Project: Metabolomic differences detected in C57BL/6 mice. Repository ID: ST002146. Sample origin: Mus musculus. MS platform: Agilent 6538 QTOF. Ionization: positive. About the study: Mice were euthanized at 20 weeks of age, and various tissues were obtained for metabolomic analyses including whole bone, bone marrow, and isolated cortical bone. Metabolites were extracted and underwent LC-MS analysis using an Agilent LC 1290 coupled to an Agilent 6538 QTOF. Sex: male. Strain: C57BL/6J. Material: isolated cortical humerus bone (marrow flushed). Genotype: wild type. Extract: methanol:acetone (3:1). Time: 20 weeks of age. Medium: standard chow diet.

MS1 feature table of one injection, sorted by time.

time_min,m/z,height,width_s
22.05,447.872,3.4e3,14
22.05,590.809,2.9e3,19
22.05,675.778,2.1e3,15
22.05,760.755,1.6e3,12
22.05,621.746,1.5e3,11
22.05,297.164,1.4e3,57
22.05,650.763,1.4e3,18
22.05,876.674,1.3e3,16
22.07,277.917,6.2e3,15
22.07,192.941,5.7e3,20
22.07,335.872,5.4e3,22
22.07,250.900,4.7e3,19
22.07,505.829,4.1e3,14
22.07,165.922,2.8e3,23
22.07,563.787,2.5e3,16
22.07,648.760,2.5e3,15
22.07,337.870,2.4e3,19
22.07,733.737,1.8e3,5
22.07,708.717,1.3e3,19
22.07,114.088,1.3e3,57
22.07,480.803,1.3e3,19
22.07,702.804,1.2e3,12
22.09,478.807,2.3e3,22
22.09,507.825,1.5e3,12
22.09,142.945,1.3e3,15
22.09,354.840,1.3e3,15
22.11,252.893,1.9e3,22
22.11,283.833,1.6e3,23
22.11,422.846,1.5e3,18
22.14,308.853,3.2e3,10
22.14,439.812,1.6e3,15
22.14,318.884,1.5e3,26
22.14,471.847,1.3e3,22
22.16,260.925,2.2e3,15
22.16,345.902,1.5e3,16
22.16,413.891,1.4e3,19
22.16,269.860,1.3e3,15
22.18,158.066,2.7e3,20
22.18,161.101,2.6e3,14
22.18,110.056,1.7e3,23
22.21,437.190,6.7e3,11
22.21,289.119,3.1e3,16
22.21,223.878,2.2e3,19
22.21,215.083,1.8e3,86
22.21,291.110,1.3e3,15
22.23,169.983,1.4e3,29
22.23,447.283,1.4e3,59
22.25,233.906,2.9e3,25
22.25,104.954,1.8e3,8
22.25,386.873,1.8e3,25
22.25,180.147,1.7e3,10
22.25,213.139,1.6e3,18
22.25,291.864,1.3e3,5
22.25,396.897,1.3e3,22
22.27,437.183,7.3e3,40
22.27,369.252,1.6e3,18
22.27,132.075,1.4e3,18
22.27,119.123,1.2e3,22
22.27,235.905,1.2e3,19
22.30,338.337,2.0e3,31
22.30,218.103,1.9e3,64
22.30,267.113,1.5e3,50
22.30,301.895,1.3e3,35
22.32,245.095,3.1e3,59
22.32,175.118,2.8e3,33
22.32,231.053,2.2e3,20
22.32,189.134,1.8e3,78
22.32,453.164,1.4e3,11
22.32,199.125,1.3e3,74
22.32,522.841,1.2e3,29
22.34,128.952,2.0e3,49
22.34,173.076,2.0e3,27
22.34,116.102,1.9e3,12
22.34,337.097,1.8e3,40
22.34,507.324,1.5e3,140
22.34,494.558,1.5e3,57
22.34,361.229,1.4e3,8
22.34,454.861,1.4e3,30
22.34,464.892,1.4e3,12
22.36,303.135,1.6e3,49
22.36,355.279,1.4e3,37
22.39,175.952,3.2e3,34
22.39,153.116,3.0e3,27
22.39,438.194,1.8e3,14
22.39,204.058,1.5e3,12
22.39,365.133,1.4e3,11
22.41,184.883,7.9e3,38
22.41,437.867,3.0e3,44
22.41,298.340,2.0e3,30
22.41,355.272,1.6e3,18
22.41,304.292,1.5e3,31
22.41,208.886,1.4e3,25
22.41,590.835,1.3e3,26
22.43,162.996,3.5e3,15
22.43,453.157,2.2e3,19
22.43,410.854,1.6e3,12
22.43,317.116,1.3e3,42
22.46,550.620,6.0e3,46
22.46,349.176,2.4e3,151
22.46,165.135,1.8e3,42
22.46,354.886,1.6e3,11
22.46,385.287,1.4e3,26
22.46,260.942,1.3e3,34
22.48,379.913,2.8e3,59
22.48,573.840,2.8e3,56
22.48,206.890,2.4e3,30
22.48,231.058,1.5e3,12
22.50,420.882,4.2e3,14
22.50,311.923,2.7e3,57
22.50,161.013,2.2e3,19
22.50,736.840,1.7e3,23
22.50,291.116,1.6e3,20
22.52,447.901,3.7e3,22
22.52,161.101,2.4e3,14
22.52,641.833,2.1e3,16
22.52,615.828,1.7e3,31
22.52,180.147,1.2e3,12
22.52,412.851,1.2e3,14
22.55,198.125,4.3e3,14
22.55,259.108,2.3e3,80
22.55,282.277,2.1e3,23
22.55,242.922,1.7e3,12
22.55,930.766,1.3e3,46
22.55,203.061,1.2e3,30
22.55,121.964,1.2e3,40
22.57,336.925,5.9e3,10
22.57,176.062,3.7e3,27
22.57,787.831,3.1e3,104
22.57,410.847,1.8e3,12
22.57,164.925,1.6e3,15
22.57,767.773,1.5e3,37
22.57,412.844,1.5e3,22
22.57,275.141,1.2e3,29
22.59,522.586,3.2e3,19
22.59,252.871,2.8e3,15
22.59,641.825,2.5e3,29
22.59,505.852,2.4e3,52
22.59,332.325,1.9e3,45
22.59,438.187,1.8e3,11
22.59,163.125,1.7e3,22
22.59,413.275,1.5e3,10
22.59,708.800,1.3e3,14
22.59,658.817,1.3e3,20
22.59,683.812,1.3e3,34
22.59,903.742,1.3e3,19
22.59,862.780,1.3e3,35
22.59,189.010,1.3e3,18
22.59,726.802,1.3e3,11
22.61,295.087,2.2e3,19
22.61,354.886,2.2e3,10
22.61,369.880,1.8e3,50
22.61,804.829,1.7e3,12
22.64,447.894,3.9e3,38
22.64,625.854,2.8e3,67
22.64,149.110,2.1e3,26
22.64,394.876,2.0e3,16
22.64,430.382,1.4e3,56
22.64,449.352,1.2e3,87
22.66,295.147,3.3e3,50
22.66,421.896,2.3e3,33
22.66,872.810,1.8e3,35
22.66,171.182,1.3e3,20
22.66,326.373,1.2e3,30
22.68,116.102,2.2e3,16
22.68,353.910,1.6e3,42
22.68,387.229,1.2e3,23
22.68,342.862,1.2e3,40
22.68,751.803,1.2e3,12
22.70,109.081,2.4e3,26
22.70,489.882,2.4e3,35
22.70,169.168,1.5e3,35
22.73,530.847,2.6e3,19
22.73,845.788,2.3e3,76
22.73,912.770,1.4e3,87
22.73,668.610,1.3e3,35
22.73,871.795,1.2e3,19
22.75,651.855,2.7e3,120
22.75,777.799,2.5e3,71
22.75,368.417,2.5e3,84
22.75,734.812,2.3e3,30
22.75,557.866,1.9e3,7
22.75,913.777,1.7e3,90
22.75,718.835,1.6e3,11
22.75,844.781,1.6e3,75
22.75,897.806,1.6e3,57
22.75,412.851,1.2e3,10
22.77,404.912,6.2e3,8
22.77,598.842,4.0e3,80
22.77,252.965,1.6e3,15
22.77,897.793,1.2e3,14
22.80,218.915,8.0e3,89
22.80,693.843,2.6e3,78
22.80,462.862,2.1e3,48
22.80,682.803,2.0e3,8
22.80,980.763,1.8e3,59
22.80,311.002,1.7e3,27
22.80,860.747,1.6e3,69
22.80,269.985,1.6e3,12
22.80,1022.730,1.5e3,80
22.80,1185.722,1.5e3,79
22.80,776.800,1.4e3,10
22.80,208.886,1.3e3,23
22.82,472.898,7.6e3,84
22.82,352.890,6.9e3,113
22.82,556.856,5.5e3,12
22.82,530.855,2.5e3,53
22.82,153.116,1.8e3,7
22.82,548.818,1.7e3,41
22.82,829.814,1.5e3,31
22.82,1049.749,1.4e3,72
22.82,148.932,1.4e3,22
22.82,303.141,1.2e3,14
22.84,557.874,1.9e3,7
22.84,718.845,1.9e3,53
22.84,478.838,1.9e3,48
22.86,556.848,6.0e3,11
22.86,213.139,2.3e3,16
22.86,708.810,1.6e3,25
22.86,965.784,1.6e3,78
22.89,198.125,3.7e3,99
22.89,161.013,1.8e3,15
22.89,684.795,1.7e3,87
22.89,188.026,1.6e3,48
22.89,792.749,1.5e3,10
22.91,490.861,2.3e3,83
22.91,231.058,1.7e3,7
22.91,752.785,1.5e3,26
22.91,315.187,1.5e3,7
22.91,204.058,1.2e3,31
22.91,141.134,1.2e3,31
22.93,922.801,2.1e3,86
22.93,522.594,1.9e3,10
22.93,394.883,1.8e3,16
22.93,1226.695,1.4e3,50
22.93,132.075,1.3e3,12
22.93,980.749,1.3e3,35
22.93,1117.736,1.2e3,101
22.95,163.125,1.8e3,15
22.95,242.277,1.4e3,19
22.95,668.853,1.3e3,12
22.98,546.823,2.4e3,50
22.98,761.829,2.2e3,52
22.98,273.160,1.9e3,78
22.98,557.866,1.7e3,10
22.98,480.834,1.3e3,42
23.00,354.886,2.3e3,12
23.00,886.759,2.0e3,76
23.00,421.896,1.8e3,26
23.00,412.844,1.7e3,19
23.00,165.139,1.3e3,8
23.00,1024.729,1.2e3,38
23.02,666.822,2.7e3,56
23.02,410.847,2.4e3,45
23.02,163.130,2.0e3,18
23.02,954.740,1.6e3,15
23.05,116.102,2.9e3,33
23.05,284.907,2.8e3,99
23.05,802.797,2.2e3,53
23.05,818.770,2.0e3,75
23.07,464.900,1.5e3,18
23.09,336.918,7.6e3,35
23.09,750.783,2.6e3,67
23.09,204.053,1.8e3,8
23.09,1076.772,1.4e3,15
23.09,736.849,1.3e3,16
23.09,888.755,1.3e3,30
23.09,610.910,1.3e3,15
23.11,404.905,7.1e3,40
23.11,488.867,6.4e3,98
23.11,682.794,2.4e3,89
23.11,522.586,2.2e3,23
23.11,752.785,1.5e3,10
23.11,928.737,1.3e3,52
23.11,168.156,1.2e3,7
23.14,305.154,6.2e3,79
23.14,282.277,2.0e3,33
23.14,981.761,1.5e3,97
23.14,956.745,1.5e3,54
23.16,1006.757,2.2e3,71
23.16,898.784,2.0e3,87
23.16,369.258,1.7e3,18
23.16,1116.725,1.3e3,65
23.18,162.992,4.6e3,22
23.18,854.814,2.5e3,94
23.18,938.769,2.4e3,74
23.18,394.883,1.8e3,20
23.18,291.110,1.5e3,22
23.18,600.835,1.3e3,14
23.18,1007.774,1.3e3,56
23.20,420.875,8.5e3,35
23.20,786.826,2.3e3,87
23.20,215.139,1.9e3,12
23.20,1074.743,1.9e3,82
23.20,499.894,1.8e3,46
23.20,165.135,1.7e3,22
23.20,252.965,1.4e3,16
23.23,104.958,3.7e3,71
23.23,1100.745,3.0e3,83
23.23,870.785,2.5e3,72
23.23,736.840,1.7e3,12
23.23,940.799,1.5e3,46
23.23,355.279,1.3e3,33
23.25,420.882,8.2e3,69
23.25,227.950,5.3e3,80
23.25,558.852,2.4e3,89
23.25,242.922,2.1e3,35
23.25,1158.699,1.4e3,14
23.25,652.894,1.3e3,30
23.27,812.830,3.2e3,90
23.27,213.144,2.7e3,64
23.27,923.804,2.5e3,95
23.27,161.013,2.1e3,8
23.27,990.788,2.1e3,78
23.27,462.870,1.8e3,12
23.27,126.973,1.5e3,10
23.27,1304.704,1.4e3,50
23.27,1008.781,1.4e3,54
23.27,1102.742,1.4e3,16
23.30,855.818,2.8e3,90
23.30,231.053,1.9e3,23
23.30,746.881,1.7e3,86
23.30,814.864,1.5e3,18
23.30,1132.699,1.3e3,46
23.30,1263.732,1.3e3,79
23.32,540.878,9.5e3,79
23.32,422.875,3.3e3,90
23.32,734.802,2.4e3,11
23.32,614.810,2.4e3,56
23.32,228.949,2.0e3,101
23.32,252.959,1.9e3,14
23.32,1195.749,1.5e3,53
23.32,1126.757,1.4e3,57
23.32,1090.718,1.3e3,65
23.34,608.866,9.6e3,91
23.34,270.975,8.5e3,105
23.34,676.854,7.8e3,90
23.34,744.839,5.3e3,71
23.34,880.817,3.0e3,75
23.34,948.803,3.0e3,65
23.34,106.955,2.6e3,75
23.34,626.838,2.6e3,93
23.34,635.874,1.7e3,42
23.34,1142.728,1.7e3,78
23.34,149.110,1.6e3,18
23.34,172.089,1.5e3,44
23.34,1220.747,1.4e3,45
23.34,829.814,1.3e3,20
23.36,556.856,5.8e3,35
23.36,1016.789,2.4e3,65
23.36,269.991,1.9e3,22
23.36,1058.776,1.8e3,74
23.36,462.862,1.8e3,15
23.36,1314.734,1.7e3,69
23.36,820.772,1.3e3,33
23.36,872.812,1.3e3,26
23.39,1236.719,2.3e3,57
23.39,282.271,2.0e3,19
23.39,1152.765,1.9e3,44
23.39,950.837,1.6e3,42
23.39,966.770,1.6e3,101
23.39,1048.745,1.4e3,37
23.39,1158.707,1.4e3,49
23.39,296.990,1.3e3,89
23.41,336.925,7.9e3,27
23.41,760.812,7.4e3,87
23.41,1042.788,5.0e3,54
23.41,139.100,4.8e3,10
23.41,896.785,4.7e3,80
23.41,964.773,3.7e3,80
23.41,694.824,3.3e3,79
23.41,1032.760,3.1e3,72
23.41,163.125,1.8e3,40
23.41,1288.737,1.2e3,26
23.43,104.954,3.0e3,12
23.43,762.809,2.7e3,91
23.43,1246.745,2.7e3,50
23.43,830.796,2.5e3,69
23.43,1168.731,2.4e3,61
23.43,703.855,2.1e3,65
23.43,610.902,2.1e3,23
23.43,907.818,1.9e3,71
23.45,802.788,2.5e3,20
23.45,954.744,1.6e3,48
23.48,369.252,1.7e3,20
23.48,804.829,1.6e3,37
23.48,1043.792,1.3e3,37
23.50,624.837,6.3e3,94
23.50,828.802,5.5e3,94
23.50,897.792,1.6e3,10
23.50,1102.751,1.4e3,37
23.50,650.852,1.3e3,40
23.50,528.902,1.2e3,48
23.52,692.827,8.1e3,91
23.52,839.831,2.0e3,67
23.52,126.973,1.7e3,8
23.52,1034.761,1.5e3,56
23.52,664.874,1.4e3,44
23.52,761.820,1.4e3,11
23.52,709.810,1.3e3,14
23.54,1210.714,1.4e3,67
